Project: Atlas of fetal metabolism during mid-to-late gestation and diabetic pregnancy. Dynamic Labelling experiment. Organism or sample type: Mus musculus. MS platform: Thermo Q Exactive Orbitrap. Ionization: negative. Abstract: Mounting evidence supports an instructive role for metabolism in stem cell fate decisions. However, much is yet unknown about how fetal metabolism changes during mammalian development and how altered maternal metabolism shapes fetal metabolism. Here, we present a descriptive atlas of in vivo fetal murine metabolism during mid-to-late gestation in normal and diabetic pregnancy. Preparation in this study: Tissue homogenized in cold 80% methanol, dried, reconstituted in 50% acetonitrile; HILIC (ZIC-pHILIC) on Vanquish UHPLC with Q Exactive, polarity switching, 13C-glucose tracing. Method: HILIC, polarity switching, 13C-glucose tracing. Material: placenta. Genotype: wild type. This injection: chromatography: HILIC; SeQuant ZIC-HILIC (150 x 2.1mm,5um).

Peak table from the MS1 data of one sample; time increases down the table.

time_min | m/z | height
6.93 | 189.0756 | 8.6e4
6.93 | 367.0262 | 7.4e4
6.93 | 123.9007 | 6.5e4
6.93 | 146.0443 | 5.8e4
6.93 | 430.1347 | 5.2e4
6.99 | 185.0749 | 2.2e5
6.99 | 217.0382 | 2.0e5
6.99 | 411.1635 | 2.0e5
6.99 | 427.1247 | 2.0e5
6.99 | 218.0417 | 1.9e5
6.99 | 353.0875 | 1.9e5
6.99 | 359.1086 | 1.7e5
6.99 | 200.9962 | 1.7e5
6.99 | 136.0502 | 1.6e5
6.99 | 433.1443 | 1.6e5
6.99 | 245.0769 | 1.5e5
6.99 | 217.1183 | 1.2e5
6.99 | 143.0336 | 1.2e5
6.99 | 256.0488 | 1.1e5
6.99 | 331.1257 | 1.0e5
6.99 | 336.1667 | 9.7e4
6.99 | 167.0642 | 8.7e4
6.99 | 258.0279 | 8.4e4
6.99 | 267.0713 | 8.4e4
6.99 | 397.0776 | 8.3e4
6.99 | 180.0581 | 7.9e4
6.99 | 316.1148 | 7.3e4
6.99 | 220.0484 | 7.2e4
6.99 | 179.9958 | 7.0e4
6.99 | 219.0354 | 6.9e4
6.99 | 192.9873 | 6.5e4
6.99 | 181.0612 | 6.4e4
6.99 | 259.1039 | 6.3e4
6.99 | 198.0065 | 5.5e4
6.99 | 341.1486 | 5.2e4
6.99 | 213.0158 | 5.0e4
6.99 | 378.0832 | 3.2e4
7.04 | 328.1155 | 1.4e5
7.04 | 364.0910 | 1.2e5
7.04 | 378.1487 | 1.2e5
7.04 | 114.0264 | 1.1e5
7.04 | 435.1719 | 8.5e4
7.04 | 507.1480 | 8.4e4
7.04 | 637.1921 | 7.8e4
7.04 | 216.0502 | 7.7e4
7.04 | 528.1051 | 7.3e4
7.04 | 638.2116 | 7.0e4
7.04 | 428.1075 | 6.2e4
7.04 | 403.0981 | 5.9e4
7.04 | 149.0537 | 5.8e4
7.04 | 329.0982 | 4.8e4
7.09 | 304.0697 | 2.1e5
7.09 | 436.1112 | 2.0e5
7.09 | 310.0900 | 1.8e5
7.09 | 385.0878 | 1.7e5
7.09 | 372.1193 | 1.5e5
7.09 | 157.0492 | 1.0e5
7.09 | 124.0186 | 9.5e4
7.09 | 175.0599 | 8.7e4
7.09 | 187.0599 | 8.4e4
7.09 | 115.0295 | 8.2e4
7.09 | 762.2068 | 8.0e4
7.09 | 124.9996 | 7.2e4
7.09 | 382.0772 | 5.6e4
7.09 | 86.0314 | 5.1e4
7.09 | 95.0124 | 3.9e4
7.13 | 630.1185 | 2.4e5
7.13 | 756.1529 | 2.1e5
7.13 | 881.1673 | 1.8e5
7.13 | 78.9575 | 1.7e5
7.13 | 298.0226 | 1.5e5
7.13 | 880.1486 | 1.4e5
7.13 | 105.0365 | 1.3e5
7.13 | 163.9985 | 1.1e5
7.13 | 96.9760 | 1.0e5
7.13 | 81.9515 | 1.0e5
7.13 | 254.0330 | 9.2e4
7.13 | 88.0412 | 8.7e4
7.13 | 376.0310 | 7.0e4
7.19 | 95.9788 | 1.4e5
7.19 | 755.1330 | 1.3e5
7.19 | 999.1080 | 1.3e5
7.19 | 302.1001 | 1.1e5
7.19 | 299.1003 | 1.1e5
7.19 | 380.0901 | 9.1e4
7.19 | 294.0210 | 8.4e4
7.19 | 438.1476 | 7.6e4
7.19 | 478.1091 | 7.3e4
7.19 | 167.0100 | 6.8e4
7.19 | 313.1339 | 6.5e4
7.19 | 152.0425 | 5.1e4
7.19 | 636.1732 | 4.6e4
7.19 | 632.1149 | 4.6e4
7.19 | 90.0174 | 4.4e4
7.19 | 198.9987 | 2.8e4
7.24 | 505.1045 | 1.8e5
7.24 | 169.0063 | 1.0e5
7.24 | 131.0334 | 9.3e4
7.24 | 432.1269 | 9.0e4
7.24 | 603.1234 | 5.2e4
